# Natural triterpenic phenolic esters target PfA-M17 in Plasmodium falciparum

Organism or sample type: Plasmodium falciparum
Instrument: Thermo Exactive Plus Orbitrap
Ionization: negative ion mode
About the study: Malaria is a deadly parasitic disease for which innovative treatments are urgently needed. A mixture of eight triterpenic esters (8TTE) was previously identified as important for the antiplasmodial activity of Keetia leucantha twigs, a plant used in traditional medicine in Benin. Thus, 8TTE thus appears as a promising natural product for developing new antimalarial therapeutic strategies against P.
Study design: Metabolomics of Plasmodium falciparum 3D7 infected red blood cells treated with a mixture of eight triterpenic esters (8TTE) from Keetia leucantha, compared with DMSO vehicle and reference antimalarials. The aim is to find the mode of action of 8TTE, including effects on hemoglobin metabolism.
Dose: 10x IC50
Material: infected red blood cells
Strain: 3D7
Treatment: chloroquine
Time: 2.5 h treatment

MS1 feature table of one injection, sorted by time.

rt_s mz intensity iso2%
1313 498.352 7.5e5 -
1313 336.253 3.4e5 -
1313 415.352 3.6e6 3
1313 483.378 1.7e6 -
1313 317.211 8.5e5 -
1313 853.732 4.4e5 -
1314 457.399 8.4e5 -
1314 338.269 4.9e5 -
1314 866.727 3.8e5 -
1314 538.420 3.3e5 -
1315 765.680 2.2e6 11
1315 532.416 1.2e6 -
1315 503.421 6.4e5 -
1315 654.539 4.5e5 -
1315 463.365 4.1e5 27
1315 428.375 4.0e5 -
1315 509.391 4.0e5 -
1315 656.556 3.8e5 -
1315 514.375 3.4e5 -
1315 533.412 2.6e6 5
1315 380.279 4.9e5 -
1315 387.321 4.8e5 -
1315 373.261 3.7e5 -
1315 710.602 3.5e5 -
1315 674.565 3.4e5 -
1316 783.690 2.4e6 15
1316 582.446 6.5e5 -
1316 484.410 4.9e5 -
1316 391.272 3.3e6 31
1316 443.346 6.6e5 -
1316 397.378 3.8e5 -
1317 445.326 8.2e5 -
1318 432.382 1.6e6 -
1318 449.336 1.3e6 -
1318 318.242 4.2e5 -
1318 455.420 7.4e5 -
1318 340.284 4.5e5 -
1318 369.311 4.5e5 -
1318 421.379 3.9e5 -
1318 398.290 3.6e5 -
1318 433.354 3.2e5 -
1319 481.399 2.6e6 4
1319 370.258 1.0e6 -
1319 429.331 7.9e5 -
1319 395.363 6.0e5 -
1319 414.285 5.5e5 -
1319 405.287 4.1e5 -
1319 337.285 1.6e6 -
1319 497.394 8.8e5 -
1320 386.269 4.9e5 -
1320 335.269 3.8e5 -
1320 444.342 5.2e5 -
1321 466.363 1.0e6 -
1321 484.326 3.2e5 -
1322 378.336 2.9e6 3
1322 466.388 4.8e5 -
1323 427.316 5.2e5 -
1323 416.310 3.8e5 -
1323 414.313 1.2e6 -
1323 373.306 5.3e5 -
1323 569.507 4.5e5 -
1323 439.388 4.1e5 -
1324 579.472 3.2e5 -
1324 435.358 3.1e5 -
1325 568.503 1.3e6 -
1325 441.404 4.3e5 -
1326 468.379 4.1e5 -
1326 351.300 4.8e5 -
1326 469.399 4.6e5 -
1326 472.374 3.4e5 -
1327 387.321 8.1e5 -
1327 326.269 6.3e5 -
1327 430.327 3.9e5 -
1327 458.350 4.1e5 35
1328 454.352 4.6e5 -
1328 495.342 4.0e5 -
1329 482.394 5.9e5 -
1329 469.436 9.6e5 -
1332 372.253 9.3e5 -
1332 526.457 8.5e5 -
1333 341.280 4.5e5 -
1333 440.348 3.4e5 -
1333 396.347 1.1e6 8
1333 357.311 1.1e6 -
1334 415.352 4.6e5 -
1337 388.284 4.3e5 -
1337 436.389 4.3e5 -
1337 448.305 2.2e6 4
1340 253.216 5.0e5 -
1341 314.269 3.4e5 -
1342 468.331 8.4e5 -
1342 431.311 3.7e5 -
1343 323.269 1.2e6 -
1344 339.300 1.1e6 -
1344 471.378 2.8e6 4
1344 466.363 9.0e5 -
1344 328.284 4.5e5 -
1344 386.290 4.3e5 -
1345 469.363 2.9e6 5
1345 447.334 2.3e6 29
1345 283.238 7.7e5 -
1345 445.319 6.6e5 26
1345 638.509 5.4e5 -
1345 409.342 4.6e5 -
1345 469.399 6.7e5 -
1346 400.305 3.1e6 -
1346 426.321 6.4e5 -
